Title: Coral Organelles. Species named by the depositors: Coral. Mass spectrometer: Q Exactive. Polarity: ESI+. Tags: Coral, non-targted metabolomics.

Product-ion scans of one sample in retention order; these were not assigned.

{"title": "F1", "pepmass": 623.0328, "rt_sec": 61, "mz": [540.009,623.039,477.991,558.020,475.993,456.006,560.024,478.979,541.011,457.975,414.967,415.963,393.967,395.974,208.959,333.952,332.947,247.933,620.878,558.124], "RelativeIntensity": [1.00,0.90,0.27,0.17,0.15,0.13,0.11,0.09,0.08,0.08,0.07,0.07,0.07,0.06,0.06,0.05,0.05,0.05,0.04,0.04]}

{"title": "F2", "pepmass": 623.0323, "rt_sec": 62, "mz": [540.011,623.040,477.994,558.021,393.972,475.997,455.990,413.978,415.972,331.952,541.017,351.961,289.943,457.984,287.948,269.938,478.992,559.027,333.951,373.967,329.955,290.924,395.964,248.979], "RelativeIntensity": [1.00,0.92,0.37,0.30,0.23,0.22,0.18,0.15,0.13,0.13,0.11,0.09,0.08,0.06,0.05,0.05,0.05,0.05,0.05,0.04,0.04,0.04,0.04,0.04]}

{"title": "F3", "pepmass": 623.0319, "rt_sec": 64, "mz": [623.031,540.006,477.988,558.015,475.994,393.970,455.988,415.973,413.975,331.953,541.008,351.961,289.944,457.985,478.983,329.957,559.025,269.937,287.948], "RelativeIntensity": [1.00,0.97,0.40,0.34,0.23,0.23,0.19,0.15,0.12,0.11,0.11,0.08,0.07,0.07,0.05,0.04,0.04,0.04,0.04]}

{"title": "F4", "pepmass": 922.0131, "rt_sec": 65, "mz": [922.007,789.982,622.034,644.015,677.967,305.249,301.147,851.950,306.183,470.439,302.189,229.048,603.722,699.709,256.089,361.836,443.875,716.217], "RelativeIntensity": [1.00,0.05,0.05,0.04,0.03,0.02,0.02,0.02,0.02,0.02,0.02,0.02,0.02,0.02,0.02,0.02,0.02,0.02]}

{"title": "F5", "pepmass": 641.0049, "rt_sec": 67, "mz": [602.017,582.012,641.000,603.011,540.017,405.249,631.006,562.025,335.219,425.070,619.998,470.909,637.988,155.145,617.965], "RelativeIntensity": [1.00,0.21,0.20,0.15,0.10,0.09,0.07,0.07,0.06,0.06,0.06,0.06,0.06,0.05,0.05]}

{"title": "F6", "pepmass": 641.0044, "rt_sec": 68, "mz": [602.025,603.021,641.005,191.969,637.988,562.000,577.731,617.982,395.964,601.099,222.043,371.971], "RelativeIntensity": [1.00,0.16,0.09,0.08,0.08,0.06,0.06,0.05,0.04,0.04,0.04,0.04]}

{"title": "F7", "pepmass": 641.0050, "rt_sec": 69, "mz": [602.021,603.020,582.012,500.034,393.978,538.007,248.979,622.040,101.064,309.968], "RelativeIntensity": [1.00,0.14,0.06,0.06,0.05,0.05,0.05,0.04,0.04,0.04]}

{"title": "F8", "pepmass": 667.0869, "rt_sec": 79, "mz": [622.028,623.035,540.011,602.005], "RelativeIntensity": [1.00,0.14,0.11,0.05]}

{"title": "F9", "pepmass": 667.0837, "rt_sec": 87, "mz": [622.028,623.033,540.005,476.013], "RelativeIntensity": [1.00,0.17,0.10,0.05]}

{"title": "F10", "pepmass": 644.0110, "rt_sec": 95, "mz": [602.020,644.012,603.022,582.014,393.978,455.988,540.009,637.979,538.012,519.011,435.978,639.977,518.006,542.016,122.000,239.954,371.972,105.131,517.907,522.008,445.888,544.039,288.923,448.845,167.999,424.878,252.925,508.873], "RelativeIntensity": [1.00,0.68,0.28,0.24,0.17,0.13,0.12,0.10,0.10,0.09,0.09,0.08,0.08,0.08,0.08,0.07,0.07,0.07,0.07,0.07,0.07,0.06,0.06,0.06,0.06,0.06,0.06,0.06]}

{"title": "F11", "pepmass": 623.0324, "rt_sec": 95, "mz": [540.005,623.032,477.989,558.017,393.970,475.994,455.986,415.971,413.975,541.009,331.954,351.960,457.981,289.943,478.990,353.954,269.936,291.937], "RelativeIntensity": [1.00,0.94,0.38,0.34,0.24,0.21,0.18,0.14,0.13,0.11,0.10,0.08,0.07,0.06,0.05,0.05,0.04,0.04]}

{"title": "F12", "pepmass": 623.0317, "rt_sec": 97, "mz": [540.005,623.030,477.989,558.016,475.992,455.986,393.970,415.971,413.976,541.009,331.952,351.959,457.982,289.942,478.982,353.953,329.958,290.926,287.946,373.966,291.937,333.949,559.018], "RelativeIntensity": [1.00,0.97,0.42,0.36,0.22,0.21,0.21,0.15,0.15,0.12,0.11,0.09,0.06,0.06,0.06,0.05,0.05,0.04,0.04,0.04,0.04,0.04,0.04]}

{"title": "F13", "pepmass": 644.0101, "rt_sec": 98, "mz": [602.026,644.009,603.028,371.966,518.009,287.959,640.983,393.963,457.978,455.984,540.013,248.982,582.023,562.016,316.967,355.948,410.002,186.941,274.932,471.103,205.984,269.958,435.988,457.182,228.983,291.916,329.051,449.967], "RelativeIntensity": [1.00,0.73,0.14,0.12,0.11,0.11,0.11,0.10,0.09,0.08,0.08,0.07,0.07,0.07,0.07,0.07,0.07,0.06,0.06,0.06,0.06,0.06,0.06,0.05,0.05,0.05,0.05,0.05]}

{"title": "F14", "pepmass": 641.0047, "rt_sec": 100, "mz": [602.021,641.002,603.029,601.951,562.002,582.007,518.039,637.960,540.001,232.920,328.000,623.063,269.948,391.062,604.025,318.983], "RelativeIntensity": [1.00,0.20,0.18,0.11,0.06,0.05,0.05,0.05,0.05,0.04,0.04,0.04,0.04,0.04,0.04,0.04]}

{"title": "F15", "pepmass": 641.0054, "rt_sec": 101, "mz": [602.019,603.023,622.028,518.016,542.024,183.028,562.004,582.025,328.982,313.194,581.932,601.923], "RelativeIntensity": [1.00,0.16,0.08,0.07,0.05,0.05,0.05,0.05,0.05,0.04,0.04,0.04]}

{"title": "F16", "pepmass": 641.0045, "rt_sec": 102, "mz": [602.027,603.028,582.019,604.056,604.012,601.951,637.973,455.967,256.892,630.978,562.029,488.917,539.990,605.013,393.969,500.890,518.009,201.013,472.890], "RelativeIntensity": [1.00,0.14,0.08,0.08,0.07,0.07,0.07,0.06,0.06,0.05,0.05,0.05,0.05,0.05,0.04,0.04,0.04,0.04,0.04]}

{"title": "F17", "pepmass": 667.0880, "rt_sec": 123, "mz": [622.029,623.032,602.028,540.006,582.048,558.006,477.985,621.922,561.996], "RelativeIntensity": [1.00,0.14,0.12,0.10,0.07,0.06,0.06,0.05,0.04]}

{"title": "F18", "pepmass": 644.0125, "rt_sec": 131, "mz": [602.017,644.010,603.033,539.994,582.020,455.991,639.978,601.931,538.013,642.014,161.016,562.008,598.964,471.782,635.995,284.968,540.996,188.016,391.972,640.986,456.981,454.003,637.874,287.948,270.900,350.943,460.992,471.074], "RelativeIntensity": [1.00,0.72,0.30,0.13,0.13,0.12,0.12,0.10,0.09,0.09,0.08,0.08,0.08,0.07,0.07,0.07,0.07,0.07,0.07,0.06,0.06,0.06,0.06,0.06,0.06,0.06,0.06,0.05]}

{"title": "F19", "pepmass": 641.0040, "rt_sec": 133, "mz": [602.025,603.027,562.022,604.043,455.981,582.023,308.992,444.861,452.813,280.990,540.001,187.998,638.059,640.997,248.996,601.859], "RelativeIntensity": [1.00,0.15,0.08,0.07,0.06,0.06,0.06,0.06,0.05,0.05,0.05,0.05,0.04,0.04,0.04,0.04]}

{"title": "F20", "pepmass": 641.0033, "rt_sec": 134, "mz": [602.024,640.999,603.025,540.009,604.032,582.028,562.023,518.006,124.013,511.958,455.997,582.001,371.977,339.978,622.029,637.862,457.990,619.955], "RelativeIntensity": [1.00,0.15,0.15,0.11,0.10,0.08,0.07,0.06,0.05,0.05,0.05,0.05,0.05,0.05,0.05,0.05,0.04,0.04]}

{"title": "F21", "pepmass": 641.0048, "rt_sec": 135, "mz": [602.022,603.025,641.007,455.998,539.989,518.008,128.974,604.027,583.018,601.920], "RelativeIntensity": [1.00,0.12,0.12,0.07,0.06,0.06,0.05,0.05,0.05,0.04]}

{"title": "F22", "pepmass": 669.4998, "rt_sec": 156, "mz": [622.030,602.022,623.029,477.998,540.000,259.107,370.999,640.988,621.955,498.970,395.033,212.915,394.984,587.825,624.018,667.346,450.061,312.039,477.185], "RelativeIntensity": [1.00,0.31,0.16,0.10,0.09,0.08,0.08,0.07,0.07,0.07,0.07,0.06,0.06,0.06,0.06,0.06,0.06,0.05,0.05]}

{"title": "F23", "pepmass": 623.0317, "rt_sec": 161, "mz": [540.005,623.032,477.989,558.016,475.993,393.970,455.987,413.976,541.008,415.971,331.954,351.958,289.942,457.983,353.955,291.937,478.986,269.936,287.947,329.957,373.962,395.965], "RelativeIntensity": [1.00,0.86,0.40,0.34,0.24,0.23,0.22,0.16,0.14,0.11,0.11,0.09,0.08,0.08,0.06,0.05,0.05,0.05,0.05,0.04,0.04,0.04]}

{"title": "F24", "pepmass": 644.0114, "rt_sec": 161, "mz": [602.028,644.012,582.021,603.061,518.013,604.043,622.028,290.929,603.006,432.960,562.013,634.212,208.939,448.023,564.902,641.004,228.972,541.990,178.068,383.993,393.982,605.035,641.407,131.974,226.927,538.008,254.927], "RelativeIntensity": [1.00,0.74,0.15,0.15,0.14,0.13,0.09,0.08,0.08,0.08,0.08,0.07,0.06,0.06,0.06,0.06,0.06,0.06,0.06,0.06,0.06,0.06,0.06,0.06,0.06,0.06,0.05]}

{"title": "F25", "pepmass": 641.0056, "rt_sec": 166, "mz": [602.024,603.023,582.023,641.002,558.994,538.042,475.992,623.035], "RelativeIntensity": [1.00,0.19,0.11,0.11,0.07,0.04,0.04,0.04]}

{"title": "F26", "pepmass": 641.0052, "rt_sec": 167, "mz": [602.022,641.005,582.025,601.870,603.010,619.964,601.950,537.998,387.017,518.027,631.002,353.888,581.944,401.000,539.985,307.957,519.990,551.699,398.961,420.958,540.106], "RelativeIntensity": [1.00,0.19,0.15,0.14,0.14,0.09,0.07,0.07,0.06,0.06,0.06,0.05,0.05,0.05,0.05,0.05,0.05,0.05,0.05,0.04,0.04]}

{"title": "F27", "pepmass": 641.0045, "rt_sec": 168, "mz": [602.016,603.025,640.998,601.937,604.008,562.007,517.988,541.996,582.018,539.995,617.997,420.918,622.030,517.961], "RelativeIntensity": [1.00,0.15,0.12,0.07,0.06,0.06,0.05,0.05,0.05,0.05,0.04,0.04,0.04,0.04]}

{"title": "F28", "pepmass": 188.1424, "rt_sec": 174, "mz": [188.142,160.113,111.016,141.040,150.951,134.100,157.075,173.121], "RelativeIntensity": [1.00,0.14,0.04,0.03,0.03,0.03,0.03,0.03]}

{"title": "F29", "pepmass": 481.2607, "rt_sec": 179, "mz": [481.261,225.042,221.074,223.062,206.037,221.019,331.200,102.056,217.025,469.107,398.844,157.080,128.073,168.056,459.793], "RelativeIntensity": [1.00,0.06,0.05,0.05,0.04,0.04,0.04,0.04,0.04,0.04,0.04,0.04,0.03,0.03,0.03]}

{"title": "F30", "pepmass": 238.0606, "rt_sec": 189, "mz": [159.066,181.047,135.002,116.993,153.009,160.067,233.036,173.013,98.968,163.119,165.086,99.028], "RelativeIntensity": [1.00,0.21,0.15,0.09,0.09,0.09,0.08,0.07,0.06,0.05,0.05,0.04]}

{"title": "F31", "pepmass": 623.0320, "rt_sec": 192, "mz": [540.006,623.032,477.990,558.017,393.969,455.988,475.992,415.971,413.976,331.952,541.009,289.944,351.957,457.980,269.936,287.947,478.986,373.963,395.963,353.952,290.925,329.958,291.937,352.947,204.975,559.020,333.949], "RelativeIntensity": [1.00,0.93,0.42,0.37,0.24,0.24,0.23,0.17,0.15,0.13,0.12,0.09,0.09,0.07,0.06,0.06,0.05,0.05,0.05,0.04,0.04,0.04,0.04,0.04,0.04,0.04,0.04]}

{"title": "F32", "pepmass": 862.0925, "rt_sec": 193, "mz": [241.069,644.015,181.048,159.066,239.091,242.073,276.117], "RelativeIntensity": [1.00,0.14,0.12,0.08,0.07,0.06,0.05]}

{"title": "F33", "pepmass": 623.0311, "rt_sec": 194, "mz": [540.006,623.032,477.991,558.016,393.970,475.994,455.988,413.978,415.972,331.954,541.009,351.960,289.943,457.983,287.947,353.958,290.927,478.991,373.964,125.993,291.936,395.968,329.958,352.946], "RelativeIntensity": [1.00,0.86,0.38,0.37,0.23,0.21,0.20,0.17,0.15,0.14,0.13,0.10,0.07,0.06,0.06,0.05,0.05,0.05,0.04,0.04,0.04,0.04,0.04,0.04]}

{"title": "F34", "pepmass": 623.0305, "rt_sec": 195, "mz": [540.006,623.032,477.989,558.015,393.970,475.994,455.986,415.972,413.976,541.006,331.954,457.982,351.960,289.943,353.957,287.947,329.957,290.929,269.934,478.986,395.966,373.962,125.992,559.019], "RelativeIntensity": [1.00,0.92,0.43,0.38,0.25,0.23,0.20,0.14,0.14,0.13,0.13,0.09,0.08,0.08,0.07,0.06,0.05,0.05,0.05,0.05,0.05,0.05,0.04,0.04]}

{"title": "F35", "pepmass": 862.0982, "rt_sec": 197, "mz": [241.068,644.017,159.065,181.050,242.068,420.907,238.177,239.130,239.058,458.458,602.920,645.034], "RelativeIntensity": [1.00,0.15,0.13,0.10,0.07,0.06,0.05,0.05,0.04,0.04,0.04,0.04]}

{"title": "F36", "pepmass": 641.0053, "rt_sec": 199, "mz": [602.020,641.013,603.043,540.011,638.132,457.018,615.347,588.998,622.026,128.069,639.108,210.939,162.083,235.007,332.874,364.992,272.168,519.190,238.969,395.928,159.042], "RelativeIntensity": [1.00,0.14,0.12,0.11,0.07,0.07,0.07,0.07,0.06,0.06,0.06,0.06,0.06,0.05,0.05,0.05,0.05,0.05,0.05,0.05,0.05]}

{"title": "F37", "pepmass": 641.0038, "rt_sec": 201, "mz": [602.025,640.998,601.955,517.995,542.007,603.021,307.117,330.944,258.985,453.190,495.042,583.021,617.039,409.923,537.999,277.143,584.206,161.014,267.050,381.270,146.101,159.067,421.904,582.028], "RelativeIntensity": [1.00,0.13,0.11,0.10,0.08,0.07,0.07,0.07,0.07,0.07,0.07,0.07,0.07,0.07,0.07,0.06,0.06,0.06,0.06,0.06,0.06,0.06,0.06,0.06]}

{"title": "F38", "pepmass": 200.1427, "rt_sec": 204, "mz": [200.145,170.099,171.106,143.075,157.093,175.067,176.982,172.101,158.092,160.091,185.101,166.015,169.089,106.069,181.063,169.003,143.037,174.983,156.960,104.059], "RelativeIntensity": [1.00,0.50,0.33,0.16,0.09,0.08,0.06,0.06,0.04,0.04,0.04,0.03,0.03,0.03,0.03,0.03,0.03,0.03,0.03,0.03]}

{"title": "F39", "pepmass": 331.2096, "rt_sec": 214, "mz": [331.209,329.187,186.121,243.161,234.929,287.153,247.081,171.047,201.067,269.982,239.081,233.074,195.985,254.840,270.969,178.122,199.869,228.024,310.975,154.133], "RelativeIntensity": [1.00,0.12,0.03,0.03,0.03,0.03,0.02,0.02,0.02,0.02,0.02,0.02,0.02,0.02,0.02,0.02,0.02,0.02,0.02,0.02]}

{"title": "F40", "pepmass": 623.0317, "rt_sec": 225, "mz": [540.007,623.032,477.989,558.017,393.970,475.994,455.987,413.976,415.971,541.011,331.953,351.959,289.944,457.983,353.955,287.945,290.927,478.987,411.980], "RelativeIntensity": [1.00,0.88,0.40,0.36,0.24,0.22,0.21,0.16,0.14,0.12,0.12,0.10,0.08,0.07,0.05,0.05,0.05,0.05,0.04]}

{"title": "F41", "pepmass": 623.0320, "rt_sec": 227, "mz": [540.004,623.031,477.987,558.015,475.988,393.967,455.985,413.972,415.971,331.951,541.006,351.958,289.941,457.983,478.987,287.943,353.952,291.936,290.927,373.964,269.935], "RelativeIntensity": [1.00,0.87,0.40,0.35,0.23,0.21,0.20,0.15,0.15,0.13,0.12,0.10,0.07,0.07,0.06,0.06,0.05,0.05,0.04,0.04,0.04]}

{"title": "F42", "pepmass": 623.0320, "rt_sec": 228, "mz": [540.006,623.033,477.989,558.017,475.993,393.970,455.987,415.973,413.975,541.009,331.952,351.961,289.942,373.964,290.926,353.955,457.984,478.989,287.947,559.020,125.991,269.937,371.967,395.967,291.940], "RelativeIntensity": [1.00,0.91,0.40,0.37,0.24,0.21,0.20,0.16,0.15,0.13,0.12,0.08,0.07,0.06,0.06,0.05,0.05,0.05,0.05,0.04,0.04,0.04,0.04,0.04,0.04]}

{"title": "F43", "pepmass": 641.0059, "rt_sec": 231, "mz": [602.027,641.000,332.946,601.912,269.086,562.008,511.536,257.031,582.024,422.184,623.046,603.042,542.012,466.925], "RelativeIntensity": [1.00,0.16,0.10,0.10,0.10,0.10,0.07,0.07,0.07,0.06,0.06,0.06,0.05,0.05]}

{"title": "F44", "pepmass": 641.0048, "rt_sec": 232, "mz": [602.024,540.013,622.031,601.954,603.015,297.991,279.979,478.006,166.009,455.998,541.999,101.060,517.867,419.008,244.080,453.285,495.244,512.827,538.029,540.092,600.870,626.180], "RelativeIntensity": [1.00,0.14,0.13,0.12,0.11,0.08,0.07,0.07,0.07,0.06,0.06,0.06,0.06,0.05,0.05,0.05,0.05,0.05,0.05,0.05,0.05,0.05]}

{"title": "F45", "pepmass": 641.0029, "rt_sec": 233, "mz": [602.023,603.023,539.994,477.984,582.018,228.981,300.973,214.117,532.148,288.191,415.164,351.972,393.981,518.011,352.966,509.829,281.819,434.147,444.294,214.983,504.945], "RelativeIntensity": [1.00,0.15,0.12,0.09,0.07,0.07,0.06,0.06,0.06,0.06,0.06,0.06,0.05,0.05,0.05,0.05,0.05,0.05,0.05,0.05,0.05]}

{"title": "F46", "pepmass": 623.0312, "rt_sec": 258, "mz": [540.006,623.032,477.989,558.016,475.993,393.970,455.987,413.976,415.973,331.954,541.010,351.959,457.984,289.943,395.967,373.965,287.946,269.938,353.955,333.949,291.938,290.925,311.947], "RelativeIntensity": [1.00,0.85,0.45,0.32,0.25,0.23,0.22,0.16,0.14,0.12,0.11,0.10,0.08,0.08,0.05,0.05,0.05,0.05,0.04,0.04,0.04,0.04,0.04]}

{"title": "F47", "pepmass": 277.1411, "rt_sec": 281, "mz": [219.057,277.137,201.048,218.107,220.061,183.034,219.092,123.125,239.102,98.059,191.089,213.959,216.095,179.085,112.991,241.196,102.968,171.039,197.090,215.140], "RelativeIntensity": [1.00,0.25,0.24,0.13,0.11,0.08,0.07,0.06,0.06,0.06,0.05,0.05,0.05,0.05,0.05,0.05,0.05,0.04,0.04,0.04]}

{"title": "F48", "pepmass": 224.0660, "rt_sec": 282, "mz": [210.124,191.002,209.010,169.033,208.032,210.009,178.090,101.951,218.992,166.980,137.106,96.062,210.999,166.121,202.175,130.962,183.026,141.074,162.009,109.027,133.102,195.104], "RelativeIntensity": [1.00,0.61,0.57,0.56,0.55,0.40,0.35,0.34,0.34,0.31,0.28,0.28,0.25,0.24,0.24,0.24,0.23,0.23,0.23,0.22,0.22,0.21]}

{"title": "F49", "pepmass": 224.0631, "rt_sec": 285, "mz": [190.963,207.032,133.013,133.036,168.050,208.033,105.025,189.020,153.029,162.012,208.129,209.037,201.036], "RelativeIntensity": [1.00,0.93,0.93,0.78,0.73,0.69,0.56,0.52,0.51,0.51,0.50,0.49,0.44]}

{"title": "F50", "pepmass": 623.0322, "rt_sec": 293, "mz": [623.032,540.005,477.990,558.016,393.969,475.992,455.987,413.976,415.971,541.008,331.953,351.962,457.980,289.943,290.929,291.935,353.953,478.989,373.964,395.966], "RelativeIntensity": [1.00,0.99,0.39,0.34,0.21,0.20,0.17,0.14,0.14,0.11,0.10,0.08,0.08,0.07,0.06,0.05,0.04,0.04,0.04,0.04]}

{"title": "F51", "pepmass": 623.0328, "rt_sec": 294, "mz": [540.005,623.030,477.988,558.015,475.991,393.970,455.985,415.970,413.976,541.007,331.951,351.959,457.982,269.936,478.986,353.954,395.966,289.943,373.965,559.021,287.949,290.928], "RelativeIntensity": [1.00,0.97,0.39,0.31,0.24,0.21,0.18,0.14,0.14,0.12,0.12,0.09,0.06,0.06,0.06,0.05,0.05,0.05,0.05,0.04,0.04,0.04]}
